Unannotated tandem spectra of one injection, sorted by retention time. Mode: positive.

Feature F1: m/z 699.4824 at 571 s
115.110 <6>  173.152 <5>  174.160 <3>  214.154 <3>  272.198 <4>  309.278 <18>  371.232 <3>  687.493 <3>  695.517 <4>  696.009 <67>  696.511 <100>  697.013 <87>  697.513 <16>  699.490 <30>

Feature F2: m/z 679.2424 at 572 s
173.153 <5>  195.134 <3>  231.194 <3>  283.263 <8>  309.273 <4>  337.104 <38>  338.107 <14>  365.135 <100>  366.138 <25>  367.142 <5>  663.448 <3>  676.605 <6>  677.509 <4>  677.586 <4>

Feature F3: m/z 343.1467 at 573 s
89.065 <4>  105.033 <34>  107.965 <4>  109.062 <4>  149.065 <5>  163.075 <100>  164.078 <13>  165.082 <5>  173.116 <5>  209.123 <4>  244.051 <4>  301.137 <4>  309.216 <4>  340.348 <4>

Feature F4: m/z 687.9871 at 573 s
115.113 <35>  173.152 <64>  174.155 <17>  231.195 <49>  233.176 <20>  255.233 <21>  289.236 <16>  298.739 <22>  327.757 <16>  330.237 <37>  348.280 <16>  685.019 <100>  685.515 <61>  686.018 <40>

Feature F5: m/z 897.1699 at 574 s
115.109 <13>  117.088 <8>  151.109 <9>  163.116 <9>  173.152 <15>  175.134 <8>  231.197 <15>  249.203 <8>  365.144 <9>  501.896 <8>  867.383 <10>  894.681 <18>  895.622 <12>  897.179 <100>

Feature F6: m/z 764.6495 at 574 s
113.132 <7>  117.091 <8>  233.171 <9>  283.263 <100>  284.267 <27>  307.262 <12>  343.216 <8>  351.211 <8>  365.128 <15>  439.374 <7>  760.620 <8>  762.529 <7>  762.654 <9>  764.657 <79>

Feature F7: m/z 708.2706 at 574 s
197.133 <2>  243.095 <2>  365.136 <100>  366.137 <30>  367.139 <7>  379.250 <3>  705.571 <2>  706.473 <4>  706.618 <2>

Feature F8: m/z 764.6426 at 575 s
141.113 <6>  191.108 <7>  283.262 <100>  284.269 <14>  307.259 <12>  309.273 <12>  323.296 <10>  349.253 <7>  423.383 <8>  445.283 <7>  565.424 <11>  748.605 <7>  762.639 <16>  762.870 <7>

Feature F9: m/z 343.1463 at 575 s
105.033 <38>  107.963 <5>  132.987 <5>  153.095 <6>  163.074 <100>  164.077 <15>  165.087 <6>  181.104 <5>  215.137 <5>  305.240 <5>  341.273 <9>

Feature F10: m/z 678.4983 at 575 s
173.154 <2>  283.263 <9>  309.276 <3>  310.279 <2>  337.104 <44>  338.108 <10>  365.135 <100>  366.138 <19>  367.142 <4>  675.990 <2>  676.603 <4>  678.502 <6>

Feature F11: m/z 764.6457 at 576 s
105.070 <10>  115.115 <8>  117.089 <9>  133.086 <12>  175.131 <13>  233.175 <10>  281.245 <8>  283.263 <100>  284.265 <37>  285.268 <15>  307.258 <10>  597.124 <8>  761.508 <10>  761.672 <11>

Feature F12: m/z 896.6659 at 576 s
115.110 <17>  117.093 <23>  158.135 <11>  173.153 <47>  175.131 <12>  214.159 <11>  231.193 <13>  233.173 <13>  283.262 <12>  347.281 <11>  812.588 <11>  892.705 <11>  893.641 <12>  896.676 <100>

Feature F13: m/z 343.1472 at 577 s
91.055 <6>  105.034 <49>  106.036 <6>  109.064 <6>  162.102 <6>  163.074 <100>  164.079 <12>  165.079 <7>  181.093 <6>  190.894 <6>  192.091 <6>  227.166 <7>  302.129 <7>  341.262 <12>

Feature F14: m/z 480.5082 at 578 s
112.085 <16>  113.098 <6>  116.109 <8>  141.113 <13>  142.114 <6>  256.256 <8>  283.177 <7>  338.174 <6>  396.247 <7>  421.376 <7>  435.368 <13>  457.303 <7>  477.321 <6>  480.511 <100>

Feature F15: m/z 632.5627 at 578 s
96.017 <9>  148.118 <8>  149.090 <9>  283.262 <100>  284.264 <26>  297.183 <8>  305.243 <9>  431.335 <9>  433.350 <8>  575.462 <8>  613.475 <11>  615.549 <10>  629.463 <9>  630.538 <21>

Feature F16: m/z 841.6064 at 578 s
115.111 <16>  173.156 <14>  227.200 <27>  333.173 <10>  337.100 <16>  365.125 <26>  429.302 <10>  783.707 <10>  837.683 <14>  838.635 <77>  838.718 <11>  839.134 <100>  839.648 <63>  841.614 <50>

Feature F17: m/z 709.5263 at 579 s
243.099 <2>  309.277 <12>  310.282 <3>  365.135 <100>  366.137 <20>  367.139 <3>  707.576 <4>  709.531 <10>

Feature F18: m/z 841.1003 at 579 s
115.115 <19>  173.152 <41>  175.133 <14>  176.143 <13>  190.112 <14>  227.202 <19>  261.215 <13>  541.649 <13>  836.695 <14>  837.633 <15>  837.718 <14>  838.635 <90>  839.051 <18>  839.135 <100>

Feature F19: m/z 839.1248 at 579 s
117.092 <14>  227.203 <19>  231.197 <11>  233.172 <15>  291.219 <12>  309.275 <22>  310.282 <16>  369.262 <12>  834.689 <14>  835.554 <17>  835.707 <34>  836.611 <14>  836.702 <14>  839.137 <100>

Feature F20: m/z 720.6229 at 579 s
173.154 <9>  283.263 <100>  284.266 <19>  307.264 <21>  308.266 <8>  309.278 <14>  337.106 <8>  381.107 <18>  715.045 <8>  717.488 <8>  717.560 <8>  717.612 <9>  718.614 <16>  720.633 <53>

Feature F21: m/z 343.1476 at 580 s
91.057 <4>  105.033 <47>  107.969 <4>  150.972 <5>  163.075 <100>  164.078 <38>  195.203 <4>  213.144 <5>  241.150 <4>  289.187 <6>  303.222 <4>  307.237 <4>  327.202 <4>  341.271 <3>

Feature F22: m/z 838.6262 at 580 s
115.112 <17>  117.091 <11>  173.153 <24>  175.131 <9>  227.199 <12>  228.207 <7>  309.279 <31>  310.279 <8>  834.694 <10>  835.569 <8>  835.706 <13>  836.629 <13>  836.706 <13>  838.631 <100>

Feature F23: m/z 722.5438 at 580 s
117.091 <9>  173.154 <16>  175.133 <10>  233.171 <9>  283.172 <9>  283.262 <100>  284.268 <18>  309.273 <8>  381.113 <14>  382.113 <9>  714.545 <11>  719.618 <15>  720.551 <10>  720.637 <56>

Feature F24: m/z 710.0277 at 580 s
309.277 <18>  310.280 <3>  365.136 <100>  366.138 <27>  367.142 <8>  707.577 <3>  708.523 <2>  710.036 <3>

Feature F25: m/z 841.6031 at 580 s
107.967 <10>  115.110 <20>  173.154 <38>  201.165 <10>  227.198 <22>  231.193 <11>  233.173 <13>  365.135 <11>  508.399 <11>  680.612 <12>  837.646 <13>  838.630 <89>  839.141 <100>  839.644 <65>

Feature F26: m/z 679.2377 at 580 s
145.102 <2>  204.159 <2>  224.171 <3>  283.263 <8>  284.270 <2>  308.269 <3>  337.103 <41>  338.108 <9>  361.233 <2>  365.135 <100>  366.138 <21>  367.144 <4>  676.608 <4>

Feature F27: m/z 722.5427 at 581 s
115.111 <11>  117.091 <15>  173.154 <22>  175.132 <6>  283.262 <64>  284.267 <11>  309.277 <7>  365.135 <6>  381.109 <15>  719.639 <10>  719.865 <7>  720.521 <9>  720.631 <37>  722.551 <100>

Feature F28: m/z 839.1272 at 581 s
115.112 <14>  117.090 <14>  173.153 <20>  175.132 <5>  227.201 <9>  233.175 <6>  269.246 <6>  309.280 <16>  310.284 <6>  496.372 <6>  561.402 <6>  835.702 <8>  836.703 <10>  839.137 <100>

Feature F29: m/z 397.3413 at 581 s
98.103 <7>  107.052 <7>  115.058 <9>  123.112 <16>  143.088 <8>  149.131 <9>  157.101 <9>  195.121 <7>  227.235 <8>  338.101 <8>  378.322 <9>  395.370 <8>  395.433 <8>  397.346 <100>

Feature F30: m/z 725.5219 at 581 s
115.110 <11>  117.091 <22>  173.152 <18>  231.196 <12>  284.264 <12>  337.110 <19>  381.112 <16>  714.544 <17>  722.318 <12>  722.554 <100>  722.641 <12>  723.052 <81>  723.559 <75>  725.531 <96>

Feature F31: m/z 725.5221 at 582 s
115.109 <17>  117.093 <9>  173.153 <23>  175.133 <7>  231.195 <9>  284.263 <6>  289.239 <6>  714.036 <7>  714.538 <6>  722.552 <100>  722.673 <6>  723.053 <93>  723.553 <66>  725.529 <89>

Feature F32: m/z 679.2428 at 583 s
173.153 <4>  233.175 <5>  283.262 <18>  337.104 <58>  338.108 <12>  343.217 <3>  361.235 <4>  365.135 <100>  366.138 <20>  379.250 <3>  675.500 <3>  676.606 <5>  677.483 <3>  677.612 <4>

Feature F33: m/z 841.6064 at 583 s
115.074 <6>  115.111 <8>  173.154 <10>  175.133 <5>  175.155 <4>  176.138 <4>  227.198 <5>  231.194 <5>  830.117 <5>  830.633 <5>  838.633 <94>  839.138 <100>  839.638 <52>  841.612 <60>

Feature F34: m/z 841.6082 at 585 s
115.111 <15>  173.153 <21>  174.156 <6>  175.131 <6>  227.199 <9>  231.193 <13>  233.175 <10>  289.239 <6>  717.519 <6>  837.716 <6>  838.635 <71>  839.136 <100>  839.640 <62>  841.613 <80>

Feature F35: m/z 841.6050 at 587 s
115.112 <13>  117.090 <15>  173.153 <17>  175.134 <6>  231.196 <8>  233.174 <10>  243.942 <4>  291.214 <4>  371.237 <4>  830.124 <4>  838.636 <96>  839.137 <100>  839.639 <66>  841.614 <93>

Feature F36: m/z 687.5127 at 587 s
109.100 <6>  133.087 <9>  135.118 <7>  177.109 <8>  255.231 <20>  269.248 <10>  283.263 <17>  307.261 <12>  309.278 <100>  310.281 <24>  335.293 <6>  375.250 <6>  401.225 <7>  685.512 <9>

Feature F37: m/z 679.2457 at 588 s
233.172 <2>  283.263 <7>  284.265 <3>  337.105 <53>  338.105 <16>  339.110 <4>  361.235 <3>  365.135 <100>  366.139 <16>  367.141 <6>  379.250 <2>  676.608 <3>  677.534 <3>  677.605 <3>

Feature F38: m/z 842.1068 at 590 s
115.112 <10>  117.093 <12>  173.152 <20>  174.156 <7>  231.193 <13>  233.176 <8>  347.278 <6>  365.136 <7>  664.626 <6>  838.636 <87>  839.138 <100>  839.640 <63>  840.144 <33>  842.115 <44>

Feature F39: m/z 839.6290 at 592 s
115.111 <15>  117.090 <12>  173.153 <36>  175.132 <13>  231.194 <11>  289.237 <7>  309.270 <9>  349.266 <7>  429.285 <8>  485.337 <7>  835.709 <8>  837.620 <8>  837.631 <7>  839.640 <100>

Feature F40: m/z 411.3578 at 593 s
97.066 <6>  105.033 <5>  111.115 <5>  112.083 <5>  119.087 <6>  142.114 <5>  216.926 <5>  229.169 <5>  259.044 <6>  271.205 <5>  275.274 <8>  341.870 <5>  342.013 <6>  411.361 <100>

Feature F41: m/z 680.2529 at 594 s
283.258 <2>  337.104 <65>  338.107 <18>  365.135 <100>  366.140 <32>  367.144 <7>

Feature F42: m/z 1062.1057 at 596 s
112.086 <25>  139.078 <5>  141.113 <100>  142.114 <14>  177.097 <4>  221.118 <4>  370.699 <4>  384.222 <4>  444.106 <4>  483.762 <5>  572.204 <5>  595.312 <5>  660.651 <5>  973.379 <4>

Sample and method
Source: Homo sapiens
Acquired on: maXis
Preparation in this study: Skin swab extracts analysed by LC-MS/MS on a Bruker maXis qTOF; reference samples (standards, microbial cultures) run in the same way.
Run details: material: skin swab
Study: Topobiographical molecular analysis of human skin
